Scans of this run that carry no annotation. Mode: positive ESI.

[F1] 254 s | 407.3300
M/Z:
389.0433; 388.1062; 359.8701; 349.0782; 348.1114; 347.0999; 317.9391; 306.0783; 305.0623; 287.1007; 283.0817; 229.0216; 219.1048
Relative intensity:
21; 43; 31; 39; 127; 1000; 36; 32; 187; 58; 21; 29; 23

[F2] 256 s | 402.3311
M/Z:
386.0879; 385.6680; 385.0666; 371.0652; 368.0832; 367.0292; 366.4020; 366.0303; 326.1784; 325.1411; 324.2897; 308.1104; 307.0673; 289.1219; 283.1240; 265.1487; 247.0615; 229.1567
Relative intensity:
141; 64; 1000; 32; 51; 214; 27; 23; 185; 791; 22; 83; 229; 73; 42; 29; 52; 39

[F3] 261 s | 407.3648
M/Z:
392.9907; 390.2031; 388.9411; 387.8766; 386.1155; 363.0155; 349.0220; 348.1081; 347.1040; 346.0128; 326.9933; 305.1096; 272.9911; 272.0215; 234.9906; 226.7405; 223.0528; 143.0840
Relative intensity:
78; 126; 158; 108; 87; 60; 104; 204; 1000; 63; 91; 137; 101; 61; 64; 68; 60; 77

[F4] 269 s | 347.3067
M/Z:
339.8657; 332.2091; 331.0420; 330.1038; 329.1386; 328.9267; 328.2403; 327.9821; 324.2740; 323.8179; 301.0789; 287.0735; 235.0218; 218.0844; 198.1779; 174.8966; 142.0463; 140.8552
Relative intensity:
478; 552; 489; 525; 897; 363; 429; 403; 380; 1000; 391; 412; 717; 362; 450; 376; 352; 387

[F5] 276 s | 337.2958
M/Z:
329.1745; 319.0657; 318.0860; 268.0411; 267.0519; 250.1171; 249.0483; 232.0639; 231.0623; 222.0240; 221.0796; 206.1267; 205.0812; 203.0575; 190.0495; 189.0197; 144.1125; 143.0486
Relative intensity:
30; 48; 30; 106; 748; 68; 361; 77; 260; 28; 138; 203; 1000; 34; 61; 832; 47; 309

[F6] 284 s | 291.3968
M/Z:
274.0801; 273.1150; 272.1070; 261.1000; 256.1451; 255.1046; 244.2052; 233.1159; 232.1732; 215.1174; 213.0888; 208.9944; 203.0444; 197.0371; 192.1091; 191.0331; 185.1576; 161.0469
Relative intensity:
142; 964; 100; 120; 178; 1000; 150; 97; 214; 519; 139; 182; 207; 162; 122; 185; 99; 118

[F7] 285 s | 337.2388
M/Z:
319.1362; 318.1573; 301.2034; 268.0310; 267.0566; 250.0047; 249.0460; 232.0832; 231.0406; 221.0628; 206.0840; 205.0774; 203.0556; 193.0916; 189.0555; 143.9599; 143.0615; 115.1501
Relative intensity:
102; 120; 42; 79; 895; 50; 262; 29; 312; 154; 87; 1000; 46; 34; 699; 28; 236; 30

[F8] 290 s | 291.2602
M/Z:
274.1124; 273.1234; 272.0906; 271.1052; 256.1078; 255.1069; 253.1428; 231.1053; 229.0779; 215.1276; 213.1125; 203.1328; 201.1649; 199.0802; 123.1005
Relative intensity:
22; 318; 32; 186; 106; 1000; 31; 100; 90; 125; 55; 39; 24; 22; 23

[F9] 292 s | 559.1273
M/Z:
543.1681; 541.6042; 540.5579; 540.0565; 514.0649; 513.1493; 512.9048; 498.1156; 497.1563; 439.0792; 438.0184; 407.1140; 361.1940; 360.1690; 352.0355; 291.1257; 271.9926; 236.0291
Relative intensity:
38; 35; 69; 41; 51; 108; 62; 42; 50; 38; 102; 33; 240; 1000; 48; 39; 39; 279

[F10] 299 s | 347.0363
M/Z:
331.0342; 330.1608; 329.1321; 328.1407; 327.0728; 318.0787; 317.1174; 299.0087; 293.1875; 289.0530; 288.0807; 287.1017; 286.0462; 252.0358; 251.1111; 234.2406; 229.0691; 183.0903
Relative intensity:
122; 140; 99; 132; 92; 243; 1000; 105; 97; 172; 74; 880; 75; 66; 194; 89; 146; 65

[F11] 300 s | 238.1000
M/Z:
236.1223; 220.0664; 219.0702; 218.1038; 210.9898; 207.0410; 206.0346; 201.1986; 195.0994; 194.0261; 193.1047; 192.0182; 191.0545; 181.0626; 172.0533; 160.0844; 149.0619; 118.1034
Relative intensity:
22; 56; 460; 107; 30; 152; 1000; 49; 24; 39; 190; 89; 38; 27; 35; 28; 24; 112

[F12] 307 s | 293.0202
M/Z:
276.1031; 275.0862; 273.0936; 263.1266; 258.0960; 257.1070; 249.1064; 245.0510; 232.1185; 231.1112; 229.1075; 189.1100; 177.0422; 175.0109; 163.0706; 161.0685; 150.0604; 149.0635
Relative intensity:
96; 1000; 66; 126; 76; 549; 108; 25; 57; 774; 55; 95; 67; 34; 98; 22; 31; 384

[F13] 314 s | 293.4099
M/Z:
276.2713; 276.0824; 275.1089; 274.0840; 263.0594; 258.1555; 257.0784; 256.1665; 249.1287; 248.1711; 243.3033; 234.9879; 231.1296; 221.0844; 217.0548; 189.0573; 181.0216; 149.0616
Relative intensity:
67; 162; 1000; 265; 59; 148; 499; 89; 153; 86; 72; 62; 286; 100; 54; 83; 68; 224

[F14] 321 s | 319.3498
M/Z:
303.1391; 302.1021; 301.0951; 284.1002; 283.0758; 273.1760; 267.0288; 265.0638; 257.1000; 255.1296; 253.0406; 248.9962; 232.0377; 231.0494; 219.0459; 217.0443; 205.0665; 187.0533
Relative intensity:
49; 241; 1000; 141; 748; 30; 85; 87; 52; 61; 29; 61; 37; 159; 22; 91; 62; 41

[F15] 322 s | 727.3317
M/Z:
709.1881; 708.1129; 691.0484; 690.1618; 683.1359; 672.1628; 584.0311; 393.0205; 392.0590; 391.0397; 389.9798; 389.0536; 375.0687; 374.0337; 373.0479; 372.0274; 329.0439; 291.9486
Relative intensity:
291; 732; 267; 603; 381; 306; 290; 938; 674; 625; 1000; 281; 343; 241; 515; 231; 233; 431

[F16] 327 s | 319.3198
M/Z:
302.0974; 301.0978; 284.1403; 283.1225; 275.1434; 267.0311; 265.1141; 257.1501; 255.1269; 249.0593; 231.0174; 221.1132; 217.0400; 215.0269; 203.0770; 163.1191
Relative intensity:
200; 1000; 70; 422; 26; 50; 43; 39; 36; 26; 109; 23; 24; 20; 23; 33

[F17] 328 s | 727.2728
M/Z:
710.1213; 709.1348; 708.0577; 692.1009; 691.0778; 690.1639; 683.1891; 682.1141; 665.1477; 664.1666; 646.1686; 553.0505; 548.0741; 392.0412; 391.0836; 390.0182; 328.0181; 291.9699
Relative intensity:
284; 743; 1000; 121; 227; 492; 152; 121; 123; 160; 111; 158; 95; 180; 332; 318; 173; 191

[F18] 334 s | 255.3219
M/Z:
238.1376; 237.1580; 236.2287; 227.1467; 226.0856; 219.0437; 214.0853; 213.0055; 201.1151; 198.9057; 194.9901; 191.0828; 187.1427; 161.1154; 131.1159; 128.1465; 124.0424; 123.1612
Relative intensity:
76; 186; 58; 47; 60; 169; 75; 131; 30; 39; 51; 36; 26; 35; 39; 30; 62; 1000

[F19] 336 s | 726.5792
M/Z:
724.3712; 709.1333; 708.1179; 706.9914; 706.4089; 691.1378; 690.1294; 689.0223; 682.1093; 666.2110; 665.0756; 664.1050; 646.1640; 638.0295; 602.0816; 591.9583; 391.0468; 390.0295
Relative intensity:
1000; 452; 803; 210; 204; 233; 224; 172; 167; 129; 471; 935; 131; 152; 132; 150; 229; 177

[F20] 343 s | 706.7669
M/Z:
562.3007; 561.3579; 560.3726; 400.3286; 399.4072; 399.2832; 398.3383; 380.3804
Relative intensity:
179; 511; 1000; 75; 28; 158; 411; 23

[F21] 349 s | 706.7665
M/Z:
705.2405; 634.0853; 562.3184; 561.3896; 560.3184; 400.3315; 399.3558; 399.0869; 398.3789; 398.2597; 381.1694; 380.2782; 367.3968; 307.1470
Relative intensity:
51; 37; 149; 668; 1000; 37; 332; 92; 70; 500; 94; 65; 32; 38

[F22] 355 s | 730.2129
M/Z:
713.1794; 712.1978; 711.1607; 710.1292; 692.1962; 395.0434; 393.0451; 392.0460; 389.9990; 375.0834; 374.0187; 362.1193; 361.1531; 360.0173; 359.0140; 345.9971; 330.9848; 306.0148
Relative intensity:
64; 212; 114; 213; 61; 87; 403; 1000; 92; 287; 873; 73; 136; 116; 349; 90; 76; 113

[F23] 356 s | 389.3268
M/Z:
373.0944; 372.0745; 358.0539; 354.9383; 349.1166; 347.3822; 344.0068; 335.0831; 331.9324; 329.1207; 328.2093; 303.9590; 303.0739; 301.9730; 283.9904; 273.1156; 163.1157; 161.0848
Relative intensity:
345; 1000; 224; 300; 223; 208; 861; 217; 223; 760; 335; 535; 196; 522; 320; 283; 179; 733

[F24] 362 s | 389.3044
M/Z:
372.1159; 371.1451; 370.0157; 369.1800; 355.0108; 353.1244; 351.0491; 344.0194; 335.9585; 335.0634; 331.0233; 330.0052; 329.0709; 302.9747; 288.0506; 274.9904; 239.0520; 173.1403
Relative intensity:
520; 1000; 431; 632; 156; 257; 193; 342; 171; 185; 239; 172; 275; 323; 147; 181; 149; 222

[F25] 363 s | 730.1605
M/Z:
713.1110; 712.1008; 711.1611; 710.1484; 694.1433; 693.1817; 692.1274; 685.1461; 395.0557; 393.0366; 392.0570; 391.0480; 375.0360; 374.0463; 362.1193; 361.1318; 359.0376; 331.0505
Relative intensity:
110; 265; 536; 1000; 130; 136; 157; 82; 131; 229; 527; 76; 171; 320; 70; 78; 141; 57

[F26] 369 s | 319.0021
M/Z:
302.1149; 301.1157; 300.1237; 299.1083; 284.1338; 283.1259; 281.1399; 277.1199; 267.0472; 265.0975; 257.1605; 255.1386; 249.0562; 231.0622; 217.1128; 205.0707; 193.0432; 189.1151
Relative intensity:
174; 1000; 95; 559; 112; 693; 52; 71; 125; 166; 97; 85; 59; 166; 83; 48; 47; 48

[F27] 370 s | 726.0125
M/Z:
709.0898; 708.0977; 707.1288; 706.1531; 690.1611; 688.1299; 682.1447; 680.0793; 662.0923; 657.1121; 656.0831; 655.0742; 654.1067; 637.0887; 636.0934; 391.0737; 390.0684; 373.0771
Relative intensity:
240; 578; 625; 1000; 264; 322; 194; 362; 231; 381; 344; 818; 247; 359; 877; 432; 452; 247

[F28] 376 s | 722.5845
M/Z:
706.1052; 705.0901; 704.1257; 686.0300; 680.0961; 679.1446; 678.1222; 660.0922; 636.0789; 634.0367; 608.0158; 529.0604; 390.0202; 388.9922; 388.0031; 373.0230; 372.0049; 371.0508
Relative intensity:
416; 700; 1000; 239; 265; 302; 365; 292; 148; 244; 229; 149; 334; 814; 904; 172; 577; 197

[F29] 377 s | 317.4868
M/Z:
301.0998; 300.1115; 299.1176; 283.1266; 281.0569; 273.0716; 267.0480; 265.1106; 257.0416; 255.1176; 249.0274; 243.0169; 239.0370; 232.0892; 231.0494; 217.0812; 205.0100; 203.0816
Relative intensity:
236; 182; 1000; 159; 157; 41; 317; 50; 80; 81; 99; 46; 44; 47; 254; 49; 49; 58

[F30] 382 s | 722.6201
M/Z:
706.1164; 705.0661; 704.1143; 702.1642; 688.1041; 687.1620; 686.1326; 680.0978; 679.1138; 678.1466; 662.1154; 660.1206; 634.0959; 608.1090; 390.0435; 389.0198; 388.0270; 372.0833
Relative intensity:
697; 500; 1000; 128; 187; 106; 228; 214; 97; 192; 114; 86; 170; 91; 184; 251; 281; 200

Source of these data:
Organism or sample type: Fungi
Instrument: amaZon X
Preparation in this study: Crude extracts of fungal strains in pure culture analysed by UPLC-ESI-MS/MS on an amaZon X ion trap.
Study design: Crude extracts of many fungal strains isolated from plant root endosphere were profiled by UPLC-ESI-MS/MS for chemotaxonomy. Each run is a different strain in pure culture.
Sample: method: UPLC-ESI-MS/MS, amaZon X; setting: root endosphere isolate; material: crude extract of pure fungal culture
Title: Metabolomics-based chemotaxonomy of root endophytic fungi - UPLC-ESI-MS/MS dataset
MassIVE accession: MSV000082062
